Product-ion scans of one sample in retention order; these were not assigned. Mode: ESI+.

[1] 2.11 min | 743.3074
69.0319, 18;
127.0751, 11;
195.0609, 43;
209.0773, 65;
223.0966, 11;
227.0945, 11;
281.0982, 65;
282.1026, 15;
295.1133, 68;
296.1108, 47;
299.1125, 36;
315.1071, 13;
367.1382, 57;
381.1491, 46;
382.1511, 15;
385.1375, 33;
399.1492, 18;
453.1649, 42;
453.1930, 14;
467.1817, 64;
468.1783, 18;
468.1986, 15;
471.1778, 26;
472.1775, 19;
485.1959, 30;
539.2111, 19;
540.2069, 19;
553.2251, 35;
571.2249, 20;
572.2213, 12;
639.2564, 22;
640.2631, 21;
643.2561, 12;
657.2665, 15;
658.2661, 16;
743.3066, 100

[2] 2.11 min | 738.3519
69.0337, 65;
83.0478, 5;
155.0690, 100;
156.0758, 8;
169.0839, 15;
173.0768, 16;
187.0951, 6;
241.1062, 28;
242.1067, 7;
248.0914, 9;
255.1241, 13;
259.1161, 40;
260.1181, 6;
273.1312, 6;
277.1357, 6;
291.1400, 5;
341.1632, 5;
345.1517, 25;
359.1647, 14;
360.1654, 10;
363.1614, 10;
429.1871, 6;
431.1867, 13;
445.2029, 9;
445.2366, 5;
449.1906, 14;
518.2180, 5;
531.2339, 8;
535.2418, 5;
549.2581, 10;
635.3004, 6;
636.3037, 6;
704.3256, 5;
721.3106, 5;
722.3076, 6;
738.3525, 9

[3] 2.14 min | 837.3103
69.0333, 2;
113.0576, 1;
131.0065, 1;
235.0546, 1;
277.1338, 2;
281.1073, 1;
303.0767, 1;
367.1282, 1;
389.1151, 1;
407.1183, 1;
475.1443, 1;
476.1518, 2;
493.1702, 5;
539.2004, 1;
561.1953, 1;
579.2184, 2;
580.2452, 1;
647.1351, 1;
648.2173, 1;
690.2910, 1;
733.2578, 2;
751.2581, 1;
751.2883, 1;
794.3331, 2;
795.3425, 2;
837.3102, 100

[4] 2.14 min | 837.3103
69.0321, 2;
111.0755, 2;
118.0839, 1;
131.0102, 1;
191.0900, 1;
303.0778, 1;
321.0974, 1;
345.1471, 1;
389.1227, 1;
407.1283, 1;
409.1228, 1;
475.1476, 7;
475.3786, 1;
493.1587, 13;
519.2296, 1;
525.2720, 2;
539.2006, 1;
561.1885, 3;
562.1871, 1;
579.1930, 7;
579.2200, 6;
580.2028, 1;
647.2230, 2;
647.2506, 2;
648.2260, 1;
649.2214, 1;
665.2380, 2;
733.2483, 2;
733.2798, 2;
734.2860, 1;
751.2583, 1;
752.3097, 1;
819.9363, 1;
834.4150, 1;
837.3117, 100

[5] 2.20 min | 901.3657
901.3732, 100

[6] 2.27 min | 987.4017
711.2966, 1;
987.4062, 100

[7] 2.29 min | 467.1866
193.1127, 2;
251.2471, 3;
295.1151, 11;
326.2701, 3;
327.1216, 2;
327.2920, 25;
327.9336, 1;
328.3034, 3;
346.1588, 3;
406.2477, 2;
407.2602, 3;
437.2479, 1;
464.3251, 2;
467.1869, 100

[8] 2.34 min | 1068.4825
69.0326, 10;
70.0367, 1;
134.1042, 2;
155.0682, 10;
241.1013, 3;
242.1163, 1;
259.1152, 1;
327.1396, 3;
345.1488, 4;
431.1819, 1;
449.2132, 1;
499.2317, 2;
517.2263, 4;
518.8936, 2;
559.3062, 1;
565.8024, 2;
585.2644, 2;
603.2407, 1;
603.2762, 1;
604.2602, 1;
621.2933, 1;
689.2816, 1;
689.3260, 1;
775.3331, 1;
861.3701, 1;
947.3938, 1;
965.4357, 1;
1051.4233, 1;
1052.4521, 2;
1063.6682, 1;
1066.6593, 1;
1068.4860, 100

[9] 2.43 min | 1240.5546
69.0311, 6;
88.0522, 2;
155.0674, 8;
241.1073, 3;
242.0992, 1;
259.1175, 2;
260.1344, 1;
345.1630, 3;
346.1042, 1;
346.3054, 1;
431.2005, 1;
499.2317, 2;
517.2286, 2;
518.2140, 2;
603.2471, 1;
603.2761, 2;
687.1340, 1;
689.3024, 1;
757.3108, 2;
775.3483, 2;
947.3937, 1;
1033.4609, 1;
1120.4808, 1;
1201.0092, 1;
1223.5182, 2;
1235.9873, 1;
1240.5647, 100

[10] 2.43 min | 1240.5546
69.0318, 15;
155.0693, 16;
156.0674, 3;
241.1045, 10;
242.1128, 2;
259.1154, 3;
260.1175, 1;
325.8600, 2;
327.0957, 1;
327.1457, 3;
345.1571, 12;
413.1731, 3;
431.1920, 9;
449.1958, 2;
517.2252, 7;
518.2259, 3;
535.2451, 2;
539.6128, 2;
585.2729, 3;
603.2583, 10;
604.2603, 1;
671.2662, 1;
689.2979, 9;
707.3069, 1;
757.3094, 2;
775.3314, 4;
793.3641, 1;
861.3705, 2;
861.4006, 1;
947.3906, 3;
1051.4313, 2;
1137.4872, 3;
1223.5215, 2;
1224.5234, 1;
1224.5731, 1;
1240.5631, 100

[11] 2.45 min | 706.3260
69.0316, 21;
155.0762, 29;
156.0686, 4;
239.8928, 1;
300.9132, 1;
327.1375, 5;
327.1578, 3;
345.1498, 4;
414.1866, 7;
431.1790, 6;
587.2358, 2;
604.2598, 1;
689.3007, 11;
690.2845, 4;
690.3196, 4;
706.3340, 100

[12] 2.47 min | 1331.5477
281.1010, 1;
495.2066, 1;
557.2159, 1;
797.1376, 1;
797.3038, 1;
1318.0619, 1;
1322.9735, 1;
1324.1201, 1;
1328.8967, 1;
1331.5499, 100

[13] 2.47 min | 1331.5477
250.7517, 2;
281.0970, 1;
367.1378, 3;
453.1721, 1;
557.2067, 1;
797.3259, 5;
798.3096, 4;
993.4055, 1;
1159.4700, 2;
1240.0625, 1;
1323.1244, 1;
1331.5580, 100

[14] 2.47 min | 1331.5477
155.0794, 3;
281.1027, 2;
367.1284, 4;
367.2748, 1;
368.1372, 2;
430.8995, 2;
454.1885, 1;
539.2258, 2;
557.2147, 3;
625.2312, 1;
626.2679, 1;
643.2287, 2;
643.2722, 1;
711.2890, 1;
798.3389, 5;
807.3855, 4;
815.3152, 3;
817.2673, 2;
884.3446, 3;
885.3729, 2;
906.7363, 1;
969.4121, 2;
987.3936, 3;
1056.4606, 4;
1058.4308, 2;
1141.4489, 2;
1142.1423, 1;
1159.4692, 1;
1159.5812, 1;
1228.5000, 1;
1245.5131, 4;
1327.9207, 2;
1331.5498, 100

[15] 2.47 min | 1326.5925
69.0332, 4;
155.0668, 7;
241.8329, 1;
327.1514, 2;
345.1541, 1;
413.1835, 1;
431.1866, 4;
471.7694, 4;
517.2334, 5;
518.2211, 2;
603.2726, 2;
621.2843, 1;
793.3282, 3;
1326.5874, 100

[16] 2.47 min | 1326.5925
69.0329, 33;
155.0697, 52;
327.1393, 13;
328.1337, 8;
345.1538, 6;
346.1567, 2;
363.1585, 18;
413.1737, 8;
414.1822, 4;
431.1788, 14;
499.2170, 6;
517.2252, 10;
518.2213, 7;
585.2451, 10;
585.8390, 6;
603.2659, 7;
604.2685, 5;
621.2514, 12;
691.3465, 3;
707.3033, 14;
863.3955, 4;
1208.5458, 7;
1309.5582, 2;
1309.6255, 6;
1310.6018, 2;
1310.7388, 1;
1312.3430, 3;
1326.5981, 100

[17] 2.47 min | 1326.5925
69.0331, 50;
155.0702, 100;
156.0743, 14;
191.0908, 2;
241.1062, 30;
259.1149, 15;
262.1234, 10;
327.1020, 5;
327.1413, 23;
328.1421, 5;
345.1481, 13;
346.1449, 4;
347.1601, 2;
363.1662, 4;
413.1769, 5;
422.1581, 3;
431.1856, 19;
432.1848, 4;
499.2103, 5;
517.2216, 7;
518.2284, 10;
535.2379, 6;
603.2603, 14;
604.2466, 3;
672.2872, 3;
689.2935, 4;
691.2957, 3;
707.2860, 2;
758.3108, 2;
948.0255, 3

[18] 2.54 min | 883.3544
539.2032, 1;
883.3594, 100

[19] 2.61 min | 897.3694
454.1656, 1;
454.1951, 1;
552.2343, 4;
707.3821, 1;
737.9705, 2;
846.3657, 2;
880.3752, 3;
882.9323, 3;
891.6411, 1;
897.3725, 100

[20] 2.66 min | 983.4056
69.0319, 6;
448.3565, 11;
730.2934, 4;
977.1304, 1;
978.4194, 8;
981.0748, 5;
981.7999, 5;
983.4041, 100

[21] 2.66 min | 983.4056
143.0679, 25;
155.0660, 24;
174.0816, 4;
241.1109, 22;
242.2718, 13;
283.0518, 6;
327.1471, 12;
341.3172, 10;
345.1419, 8;
431.1667, 13;
431.2148, 5;
432.1847, 2;
535.2592, 7;
553.2261, 16;
603.4179, 14;
639.2409, 6;
659.2260, 6;
930.2986, 2;
983.4089, 100

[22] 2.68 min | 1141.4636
230.2279, 1;
367.1425, 1;
883.3463, 1;
1101.7694, 1;
1124.4418, 2;
1137.7531, 2;
1141.4652, 100

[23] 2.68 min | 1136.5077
69.0338, 8;
155.0676, 15;
241.1153, 6;
327.1506, 9;
329.1410, 3;
345.1801, 1;
431.1649, 3;
671.3011, 4;
691.3007, 3;
961.4948, 4;
1091.4298, 2;
1093.5847, 5;
1120.4668, 2;
1130.2990, 3;
1131.5103, 2;
1136.5094, 100

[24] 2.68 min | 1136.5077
69.0308, 5;
155.0686, 34;
214.2522, 3;
241.1100, 13;
259.1347, 3;
327.1459, 3;
345.1581, 13;
413.1696, 3;
431.1875, 13;
499.2027, 6;
500.2362, 2;
518.2250, 3;
585.2553, 3;
603.2612, 5;
689.3110, 2;
690.2919, 3;
713.3030, 4;
757.3466, 2;
757.9366, 1;
775.3222, 1;
1057.5240, 1;
1088.0276, 3;
1119.4655, 1;
1121.5062, 4;
1122.5037, 2;
1129.3490, 1;
1130.1515, 1;
1133.1135, 2;
1136.5033, 100

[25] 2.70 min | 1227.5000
281.0967, 1;
367.1417, 1;
539.2101, 1;
797.3141, 1;
797.3388, 1;
1142.4675, 1;
1227.5115, 100

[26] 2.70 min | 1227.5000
133.1487, 1;
281.0950, 2;
432.1782, 1;
453.1580, 1;
539.2128, 1;
543.3773, 1;
569.2787, 1;
625.2302, 1;
1182.7546, 1;
1227.5066, 100

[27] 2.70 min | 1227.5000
69.0330, 2;
70.0390, 1;
90.9164, 1;
143.0662, 1;
155.0616, 1;
156.0758, 1;
195.0584, 2;
281.1002, 3;
367.1227, 1;
367.1466, 2;
453.1647, 2;
500.2025, 1;
539.2250, 2;
540.2081, 1;
625.2466, 1;
625.2642, 1;
711.2866, 1;
713.2843, 1;
752.0913, 1;
797.3318, 1;
799.2973, 1;
883.3483, 1;
1055.4315, 1;
1159.1646, 1;
1219.4629, 1;
1222.8236, 1;
1227.5065, 100

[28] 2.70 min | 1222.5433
69.0322, 12;
155.0709, 11;
241.1021, 7;
242.1031, 2;
259.1108, 2;
327.1446, 7;
345.1578, 2;
413.1819, 3;
431.1932, 1;
490.9760, 1;
499.1980, 2;
499.2258, 1;
585.2394, 2;
604.2524, 1;
671.2957, 1;
776.3062, 1;
1086.8873, 1;
1156.4589, 1;
1157.4934, 2;
1199.9097, 1;
1206.5288, 1;
1214.6167, 1;
1215.8429, 1;
1222.5503, 100

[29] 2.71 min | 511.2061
89.0609, 3;
151.0664, 3;
158.9569, 3;
183.1999, 5;
197.0798, 8;
214.0830, 3;
329.2530, 4;
355.2027, 2;
358.2408, 2;
375.2772, 4;
379.2458, 5;
478.2735, 5;
496.3924, 1;
511.2043, 100

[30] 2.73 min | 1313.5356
103.0908, 1;
281.1090, 1;
798.3208, 1;
1313.5480, 100

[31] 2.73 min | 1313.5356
281.0905, 1;
367.1348, 1;
453.1757, 2;
625.2466, 1;
883.3574, 1;
969.3934, 1;
1313.5454, 100

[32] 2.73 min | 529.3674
87.0463, 2;
89.0553, 3;
197.0793, 3;
266.1159, 2;
357.2117, 3;
447.2293, 1;
479.2860, 3;
483.1648, 3;
483.2992, 2;
513.2199, 2;
529.3690, 100

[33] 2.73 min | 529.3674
57.0304, 51;
107.0890, 29;
169.0880, 22;
169.1349, 37;
183.1414, 26;
197.0747, 37;
248.1465, 100;
275.1553, 37;
306.0988, 33;
313.3103, 55;
317.2644, 9;
320.0776, 29;
353.2784, 18;
401.9245, 23;
402.7776, 6;
419.1797, 36;
420.1870, 42;
485.2847, 18;
526.3528, 23

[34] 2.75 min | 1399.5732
281.1077, 1;
453.1688, 1;
625.2304, 1;
627.2394, 1;
712.2689, 1;
753.6802, 1;
884.3455, 1;
1399.5803, 100

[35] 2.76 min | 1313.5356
777.6455, 6;
793.8414, 9;
1313.5303, 100

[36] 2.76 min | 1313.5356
195.0603, 3;
1012.3267, 9;
1145.4047, 3;
1306.8224, 2;
1313.5405, 100

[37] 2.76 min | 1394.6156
69.0339, 6;
87.0409, 1;
155.0688, 4;
241.1062, 3;
259.1278, 1;
327.1402, 2;
345.1506, 1;
413.1722, 1;
413.7126, 1;
431.1810, 1;
517.2339, 1;
585.2464, 1;
587.2590, 1;
603.2838, 1;
634.3625, 1;
672.1531, 1;
728.5277, 1;
775.3073, 2;
843.3767, 1;
942.8646, 1;
1378.0297, 1;
1378.6320, 1;
1390.8431, 1;
1394.6191, 100

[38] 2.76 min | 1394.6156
69.0332, 16;
155.0697, 31;
156.0719, 2;
173.0789, 1;
241.1057, 4;
256.2574, 2;
259.1237, 2;
327.1464, 6;
328.1465, 3;
345.1559, 5;
413.1863, 2;
414.1747, 4;
428.8943, 1;
431.1860, 4;
499.2168, 2;
517.2313, 2;
585.2516, 2;
586.2531, 2;
604.2860, 1;
671.2910, 2;
689.3300, 1;
757.3292, 4;
775.3224, 1;
843.3517, 1;
947.4546, 1;
1120.5140, 2;
1205.9609, 2;
1327.5405, 2;
1328.5371, 2;
1377.5782, 3;
1378.5679, 1;
1391.9005, 1;
1394.6161, 100

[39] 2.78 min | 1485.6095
195.0617, 1;
281.1017, 2;
367.1173, 1;
367.1424, 2;
453.1717, 1;
539.2092, 1;
540.1995, 1;
625.2311, 1;
711.2696, 1;
711.3025, 1;
797.3102, 1;
797.3466, 1;
883.3532, 1;
969.3943, 1;
1418.6198, 1;
1485.6194, 100

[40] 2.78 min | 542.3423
208.1132, 2;
212.0675, 5;
213.0764, 1;
216.1701, 2;
245.0356, 2;
303.1317, 1;
326.2444, 1;
353.2726, 9;
353.6542, 1;
354.2805, 4;
485.3237, 1;
514.2468, 1;
540.4241, 1;
542.3445, 100

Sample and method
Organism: Antarctic bacteria
Acquired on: Agilent QTOF
Treatment: sodium nitroprusside (SNP)
Dataset: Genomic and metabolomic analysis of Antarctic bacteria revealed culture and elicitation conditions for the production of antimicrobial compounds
